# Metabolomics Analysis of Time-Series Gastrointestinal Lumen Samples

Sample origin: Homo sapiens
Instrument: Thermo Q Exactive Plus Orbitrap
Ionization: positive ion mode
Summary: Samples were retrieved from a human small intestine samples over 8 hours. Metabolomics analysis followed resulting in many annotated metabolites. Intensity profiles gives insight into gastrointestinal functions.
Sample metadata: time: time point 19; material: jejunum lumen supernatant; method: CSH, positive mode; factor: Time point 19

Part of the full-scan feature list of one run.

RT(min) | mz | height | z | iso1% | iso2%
3.06 | 565.2295 | 3.2e5 | 1 | 27 | -
3.06 | 507.3335 | 1.5e5 | - | - | -
3.06 | 294.2440 | 1.5e5 | - | - | -
3.06 | 519.2238 | 1.3e5 | - | - | -
3.07 | 497.2416 | 5.1e5 | - | - | -
3.07 | 740.5489 | 5.0e5 | - | - | -
3.07 | 383.2571 | 4.8e5 | 1 | 25 | -
3.07 | 718.5667 | 4.2e5 | - | - | -
3.07 | 140.0687 | 4.1e5 | - | - | -
3.07 | 773.5481 | 3.7e5 | 1 | 43 | -
3.07 | 253.2537 | 3.5e5 | - | - | -
3.07 | 350.2553 | 3.0e5 | 1 | 12 | -
3.07 | 214.0678 | 1.7e5 | - | - | -
3.07 | 580.4959 | 1.5e5 | - | - | -
3.07 | 1086.8413 | 1.3e5 | - | - | -
3.07 | 415.2620 | 1.3e5 | - | - | -
3.07 | 159.0272 | 1.3e5 | - | - | -
3.07 | 271.2643 | 1.2e5 | - | - | -
3.07 | 180.1026 | 1.2e5 | - | - | -
3.07 | 254.2572 | 1.1e5 | - | - | -
3.07 | 186.2224 | 9.6e4 | - | - | -
3.07 | 196.2195 | 9.6e4 | - | - | -
3.07 | 770.6712 | 9.3e4 | - | - | -
3.07 | 763.5184 | 9.3e4 | - | - | -
3.08 | 741.6445 | 3.4e5 | - | - | -
3.08 | 503.2589 | 2.7e5 | - | - | -
3.08 | 298.2752 | 1.5e5 | - | - | -
3.08 | 198.1968 | 1.4e5 | - | - | -
3.08 | 214.1164 | 1.3e5 | - | - | -
3.08 | 415.2128 | 9.4e4 | - | - | -
3.08 | 429.2538 | 3.1e5 | 1 | 33 | -
3.08 | 784.6876 | 2.6e5 | 1 | 52 | -
3.08 | 332.2962 | 2.1e5 | - | - | -
3.08 | 390.3593 | 1.9e5 | - | - | -
3.08 | 336.2523 | 1.7e5 | - | - | -
3.08 | 798.7031 | 1.6e5 | - | - | -
3.08 | 493.2295 | 1.6e5 | - | - | -
3.08 | 138.1283 | 1.3e5 | - | - | -
3.08 | 552.4046 | 1.1e5 | - | - | -
3.08 | 217.0986 | 8.6e4 | - | - | -
3.08 | 232.1151 | 8.2e4 | - | - | -
3.09 | 343.3333 | 2.6e5 | - | - | -
3.09 | 359.3284 | 1.4e5 | - | - | -
3.10 | 341.3178 | 1.8e5 | - | - | -
3.10 | 667.4813 | 1.6e5 | - | - | -
3.10 | 554.4643 | 1.4e5 | - | - | -
3.10 | 198.1343 | 8.3e4 | - | - | -
3.11 | 451.3047 | 4.2e5 | 1 | 16 | -
3.11 | 187.0583 | 1.6e5 | - | - | -
3.11 | 488.8742 | 1.1e5 | - | - | -
3.11 | 252.2330 | 8.1e4 | - | - | -
3.11 | 446.3493 | 2.8e5 | - | - | -
3.11 | 466.8869 | 1.4e5 | - | - | -
3.11 | 510.4384 | 1.0e5 | - | - | -
3.11 | 196.1204 | 1.0e5 | - | - | -
3.12 | 216.9235 | 4.2e5 | - | - | -
3.12 | 430.9154 | 2.7e5 | - | - | -
3.12 | 474.3806 | 2.2e5 | 1 | 33 | -
3.12 | 278.8944 | 2.1e5 | - | - | -
3.12 | 225.2101 | 1.6e5 | - | - | -
3.12 | 623.4550 | 1.2e5 | - | - | -
3.12 | 198.2382 | 8.2e4 | - | - | -
3.13 | 395.2783 | 2.8e5 | 1 | 29 | -
3.13 | 220.9352 | 2.5e5 | - | - | -
3.13 | 346.8821 | 1.5e5 | - | - | -
3.13 | 198.1786 | 1.5e5 | - | - | -
3.13 | 601.9438 | 9.4e4 | - | - | -
3.14 | 252.0469 | 1.2e5 | - | - | -
3.14 | 540.8915 | 1.2e5 | - | - | -
3.14 | 466.4121 | 9.9e4 | - | - | -
3.14 | 608.8791 | 9.4e4 | - | - | -
3.14 | 188.0553 | 2.1e5 | - | - | -
3.14 | 158.9647 | 1.8e5 | - | - | -
3.14 | 398.8990 | 1.3e5 | - | - | -
3.14 | 472.9038 | 1.3e5 | - | - | -
3.14 | 159.0272 | 1.1e5 | - | - | -
3.14 | 173.0792 | 1.0e5 | - | - | -
3.14 | 164.9307 | 1.0e5 | - | - | -
3.14 | 456.8580 | 9.7e4 | - | - | -
3.15 | 362.9277 | 3.2e5 | - | - | -
3.15 | 356.9108 | 2.6e5 | - | - | -
3.15 | 352.8990 | 2.0e5 | - | - | -
3.15 | 294.9402 | 1.6e5 | - | - | -
3.15 | 534.8749 | 1.2e5 | - | - | -
3.15 | 557.4155 | 1.1e5 | - | - | -
3.15 | 297.2915 | 9.7e4 | - | - | -
3.15 | 410.8575 | 8.4e4 | - | - | -
3.16 | 429.2416 | 2.1e5 | - | - | -
3.16 | 420.8867 | 1.6e5 | - | - | -
3.16 | 239.2256 | 8.1e4 | - | - | -
3.17 | 424.8983 | 1.6e5 | - | - | -
3.17 | 435.3236 | 1.4e5 | - | - | -
3.17 | 414.8698 | 1.1e5 | - | - | -
3.17 | 449.3391 | 1.1e5 | - | - | -
3.17 | 385.2365 | 8.8e4 | - | - | -
3.17 | 334.2366 | 8.7e4 | - | - | -
3.18 | 214.0356 | 5.1e5 | - | - | -
3.18 | 363.2541 | 2.9e5 | - | - | -
3.18 | 140.0685 | 2.2e5 | - | - | -
3.18 | 693.2450 | 2.2e5 | - | - | -
3.18 | 547.2404 | 1.7e5 | - | - | -
3.19 | 561.4203 | 4.1e5 | 1 | 37 | -
3.19 | 575.4360 | 2.4e5 | - | - | -
3.19 | 318.2418 | 2.0e5 | - | - | -
3.19 | 615.2285 | 1.7e5 | - | - | -
3.19 | 625.2571 | 1.6e5 | - | - | -
3.19 | 496.2969 | 1.4e5 | - | - | -
3.20 | 214.0713 | 3.6e5 | - | - | -
3.20 | 340.3952 | 3.6e5 | - | - | -
3.20 | 200.1928 | 2.2e5 | - | - | -
3.20 | 214.1130 | 2.0e5 | - | - | -
3.20 | 214.9580 | 1.8e5 | - | - | -
3.21 | 506.2723 | 2.3e5 | - | - | -
3.21 | 551.2528 | 5.1e5 | 1 | 21 | -
3.21 | 483.2650 | 4.8e5 | 1 | 21 | -
3.21 | 1646.1772 | 4.6e5 | - | - | -
3.21 | 460.3454 | 4.6e5 | - | - | -
3.21 | 881.5694 | 4.0e5 | - | - | -
3.21 | 465.3017 | 2.6e5 | - | - | -
3.21 | 443.2766 | 1.9e5 | - | - | -
3.21 | 430.3537 | 1.9e5 | - | - | -
3.21 | 213.2285 | 1.8e5 | - | - | -
3.21 | 458.3860 | 1.0e5 | - | - | -
3.22 | 472.4016 | 4.0e5 | 1 | 26 | -
3.22 | 282.2804 | 3.1e5 | - | - | -
3.22 | 619.2402 | 2.4e5 | - | - | -
3.22 | 241.1744 | 2.4e5 | - | - | -
3.22 | 281.2682 | 1.0e5 | - | - | -
3.23 | 214.1450 | 4.8e5 | - | - | -
3.23 | 683.2156 | 1.6e5 | - | - | -
3.24 | 198.2367 | 9.6e4 | - | - | -
3.24 | 199.1836 | 8.1e4 | - | - | -
3.25 | 811.5725 | 3.7e5 | 1 | 48 | -
3.25 | 243.2442 | 8.8e4 | - | - | -
3.26 | 430.9152 | 3.3e5 | - | - | -
3.26 | 356.9104 | 2.5e5 | - | - | -
3.26 | 420.8868 | 1.6e5 | - | - | -
3.26 | 472.9039 | 1.3e5 | - | - | -
3.26 | 466.8868 | 1.3e5 | - | - | -
3.26 | 424.8983 | 1.2e5 | - | - | -
3.26 | 166.0981 | 8.5e4 | - | - | -
3.26 | 398.8993 | 8.3e4 | - | - | -
3.27 | 336.2909 | 3.5e5 | - | - | -
3.27 | 310.3115 | 3.1e5 | - | - | -
3.27 | 804.5499 | 2.0e5 | - | - | -
3.27 | 346.8821 | 1.2e5 | - | - | -
3.27 | 142.1596 | 1.1e5 | - | - | -
3.27 | 195.1866 | 8.3e4 | - | - | -
3.27 | 125.9867 | 9.1e4 | - | - | -
3.27 | 164.9307 | 8.2e4 | - | - | -
3.28 | 142.0044 | 3.5e5 | - | - | -
3.28 | 341.3177 | 1.9e5 | - | - | -
3.28 | 180.1027 | 1.1e5 | - | - | -
3.28 | 196.2222 | 8.9e4 | - | - | -
3.29 | 236.1686 | 4.8e5 | - | - | -
3.29 | 150.0273 | 3.0e5 | - | - | -
3.29 | 140.0687 | 2.6e5 | - | - | -
3.29 | 225.1969 | 1.4e5 | - | - | -
3.29 | 359.3284 | 1.4e5 | - | - | -
3.29 | 390.2808 | 1.2e5 | - | - | -
3.29 | 228.1969 | 1.2e5 | - | - | -
3.29 | 197.1682 | 1.1e5 | - | - | -
3.29 | 304.1796 | 9.3e4 | - | - | -
3.30 | 379.3198 | 4.5e5 | 1 | 24 | -
3.30 | 320.2574 | 2.6e5 | - | - | -
3.30 | 343.3333 | 2.5e5 | 1 | 30 | -
3.30 | 357.3378 | 2.2e5 | - | - | -
3.30 | 457.1865 | 1.9e5 | - | - | -
3.30 | 336.2522 | 1.5e5 | - | - | -
3.30 | 525.1745 | 1.2e5 | - | - | -
3.30 | 423.3314 | 1.2e5 | - | - | -
3.30 | 531.1917 | 1.1e5 | - | - | -
3.30 | 297.2632 | 1.0e5 | - | - | -
3.30 | 460.2715 | 1.0e5 | - | - | -
3.30 | 451.3631 | 1.0e5 | - | - | -
3.30 | 167.0347 | 1.0e5 | - | - | -
3.30 | 401.3754 | 1.0e5 | - | - | -
3.30 | 599.1795 | 9.9e4 | - | - | -
3.30 | 275.2787 | 9.1e4 | - | - | -
3.30 | 178.1346 | 8.8e4 | - | - | -
3.30 | 458.4589 | 8.8e4 | - | - | -
3.31 | 534.3733 | 4.1e5 | - | - | -
3.31 | 436.3085 | 1.9e5 | - | - | -
3.31 | 391.2562 | 1.2e5 | - | - | -
3.31 | 489.3150 | 1.9e5 | - | - | -
3.31 | 472.4382 | 9.4e4 | - | - | -
3.32 | 214.1166 | 1.3e5 | - | - | -
3.32 | 214.0613 | 8.8e4 | - | - | -
3.33 | 196.1622 | 1.4e5 | - | - | -
3.33 | 449.2871 | 1.2e5 | - | - | -
3.34 | 771.5780 | 2.0e5 | 1 | 51 | -
3.34 | 397.2731 | 1.7e5 | - | - | -
3.34 | 143.1549 | 8.8e4 | - | - | -
3.35 | 196.1220 | 9.6e4 | - | - | -
3.37 | 131.1629 | 5.0e5 | - | - | -
3.37 | 336.3275 | 3.0e5 | - | - | -
3.37 | 459.4174 | 2.4e5 | - | - | -
3.37 | 358.3095 | 1.3e5 | - | - | -
3.37 | 252.0468 | 1.2e5 | - | - | -
3.37 | 164.1370 | 9.9e4 | - | - | -
